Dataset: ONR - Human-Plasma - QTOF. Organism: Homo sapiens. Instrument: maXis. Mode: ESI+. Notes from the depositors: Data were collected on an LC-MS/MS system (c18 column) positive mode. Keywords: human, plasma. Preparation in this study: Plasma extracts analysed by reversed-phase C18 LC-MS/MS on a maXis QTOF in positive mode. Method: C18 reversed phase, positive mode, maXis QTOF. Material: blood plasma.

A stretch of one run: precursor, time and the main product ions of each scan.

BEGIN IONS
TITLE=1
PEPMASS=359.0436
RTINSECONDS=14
269.0495 100
359.0437 61
301.0378 36
199.9914 35
204.0247 23
132.0034 22
255.0329 19
257.0494 15
146.0188 12
315.0547 10
226.0066 10
270.0528 8
189.0611 7
175.0456 7
287.0611 7
243.0335 6
126.9755 5
283.0264 5
160.0354 5
203.0784 4
271.0625 4
241.0193 4
134.0194 4
178.0090 3
144.9844 3
228.0227 2
302.0454 2
138.0520 2
END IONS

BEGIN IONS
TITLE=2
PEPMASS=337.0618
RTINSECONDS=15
337.0621 100
279.0572 69
204.0246 63
132.0036 45
146.0192 36
203.0775 32
178.0097 25
233.0513 20
175.0458 17
221.0519 11
138.0532 11
261.0463 11
235.0663 9
160.0351 9
247.0644 9
217.0575 8
221.0864 6
280.0589 6
182.0435 5
164.0304 5
134.0185 4
189.0630 4
204.0801 4
190.0096 4
205.0278 4
203.0410 3
293.0746 3
103.9854 3
END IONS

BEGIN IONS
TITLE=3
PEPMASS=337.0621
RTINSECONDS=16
337.0622 100
279.0565 83
204.0249 75
132.0035 47
146.0199 43
203.0770 39
178.0088 23
175.0459 20
233.0508 20
138.0535 13
261.0468 13
221.0512 12
217.0575 10
235.0665 9
160.0356 8
221.0873 8
247.0651 7
182.0430 6
189.0610 6
280.0610 5
103.9857 5
293.0730 4
203.0397 4
205.0293 4
134.0196 3
191.0756 3
265.0652 3
164.0307 3
END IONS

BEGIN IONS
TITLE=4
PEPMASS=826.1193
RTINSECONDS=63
622.0289 100
188.0718 27
623.0331 16
205.0977 11
249.0609 6
189.0742 6
624.0417 3
146.0595 3
END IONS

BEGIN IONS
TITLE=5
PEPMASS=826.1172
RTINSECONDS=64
622.0293 100
188.0711 31
205.0975 14
623.0290 11
249.0618 5
189.0746 5
146.0603 2
END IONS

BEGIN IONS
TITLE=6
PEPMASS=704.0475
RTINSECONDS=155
644.0110 100
645.0144 25
END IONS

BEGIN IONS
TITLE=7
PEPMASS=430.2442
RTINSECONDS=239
216.1236 100
159.0667 42
123.1181 21
217.1262 15
115.0394 8
430.2487 8
102.0908 7
84.0803 4
242.1413 4
99.0445 4
160.0690 3
END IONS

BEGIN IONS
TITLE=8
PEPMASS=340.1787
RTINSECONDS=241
189.0887 100
340.1756 88
160.0981 79
162.9211 69
END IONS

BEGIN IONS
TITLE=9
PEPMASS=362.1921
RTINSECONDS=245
362.1902 100
218.1559 19
260.1602 16
END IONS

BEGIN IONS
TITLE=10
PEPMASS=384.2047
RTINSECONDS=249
384.2034 100
384.7038 22
383.1043 11
END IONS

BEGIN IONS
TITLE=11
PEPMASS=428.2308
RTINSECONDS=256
428.2294 100
425.2166 6
133.0903 5
80.9484 4
426.2505 4
287.1408 4
END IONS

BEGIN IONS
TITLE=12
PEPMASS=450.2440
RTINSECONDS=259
450.2442 100
447.2405 7
233.0687 4
447.7361 4
177.1146 3
448.2301 3
END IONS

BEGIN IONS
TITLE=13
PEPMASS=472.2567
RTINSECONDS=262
472.2553 100
142.9384 6
469.1943 3
469.7386 3
139.0067 3
END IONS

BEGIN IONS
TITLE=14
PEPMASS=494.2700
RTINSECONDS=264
494.2697 100
492.2983 7
491.2592 2
320.1321 2
332.2260 2
491.7607 2
491.1589 2
144.0782 1
89.0611 1
133.0870 1
177.1172 1
END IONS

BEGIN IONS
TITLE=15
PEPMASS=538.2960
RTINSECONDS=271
538.2964 100
536.2864 6
363.2495 5
142.9399 5
494.2733 5
132.9866 5
177.1119 4
END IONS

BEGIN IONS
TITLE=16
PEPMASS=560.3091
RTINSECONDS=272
560.3074 100
557.7983 3
387.2166 3
89.0612 2
199.0201 2
558.2941 2
388.2200 1
144.0766 1
389.2281 1
557.3069 1
229.0751 1
END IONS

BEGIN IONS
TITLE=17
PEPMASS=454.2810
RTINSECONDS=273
454.2810 100
290.2112 72
291.2135 13
308.2251 10
436.2650 9
262.2182 5
272.1997 4
182.1534 4
309.2250 3
437.2814 3
452.2721 3
435.2290 3
END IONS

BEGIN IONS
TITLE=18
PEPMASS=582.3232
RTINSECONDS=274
582.3229 100
166.0931 2
579.3181 2
89.0613 2
131.0697 1
580.3083 1
END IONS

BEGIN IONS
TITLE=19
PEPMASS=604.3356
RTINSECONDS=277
604.3351 100
343.1914 7
601.3380 6
89.0607 6
325.1807 5
133.0851 4
433.2189 4
147.0807 4
END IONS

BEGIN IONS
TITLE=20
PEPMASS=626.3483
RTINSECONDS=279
623.0322 100
624.0321 28
626.3493 20
541.0042 8
622.0280 7
559.0223 4
447.2020 4
540.0057 4
429.1868 3
478.9878 3
477.9932 2
412.2849 2
561.2579 2
337.2522 2
END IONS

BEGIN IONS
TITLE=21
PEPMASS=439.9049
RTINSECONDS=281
438.2847 100
274.2165 92
275.2214 21
292.2286 15
420.2712 6
246.2212 6
140.0696 4
438.2226 4
247.1313 4
END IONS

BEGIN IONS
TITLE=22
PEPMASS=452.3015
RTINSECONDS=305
452.3014 100
288.2320 36
306.2433 15
142.9404 14
450.2908 9
289.2379 8
END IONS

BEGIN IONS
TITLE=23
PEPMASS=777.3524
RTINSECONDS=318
777.3510 100
299.1407 1
END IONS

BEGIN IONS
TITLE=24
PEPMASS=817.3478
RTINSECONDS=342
817.3467 100
815.3282 3
END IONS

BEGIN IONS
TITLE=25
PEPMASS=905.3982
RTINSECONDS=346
905.3990 100
903.3831 2
433.2099 1
END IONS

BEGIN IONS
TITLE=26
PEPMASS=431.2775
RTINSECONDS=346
431.2775 100
264.9736 4
END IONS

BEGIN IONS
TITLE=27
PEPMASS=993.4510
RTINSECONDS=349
993.4489 100
845.2219 3
END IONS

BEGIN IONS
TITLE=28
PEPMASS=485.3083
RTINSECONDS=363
485.3067 100
483.2885 27
123.0802 6
END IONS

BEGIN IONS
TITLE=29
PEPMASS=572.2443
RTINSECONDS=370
572.2432 100
399.2101 8
273.0622 6
361.1154 5
111.0432 5
END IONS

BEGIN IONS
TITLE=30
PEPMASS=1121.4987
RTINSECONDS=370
1121.4999 100
135.0023 2
END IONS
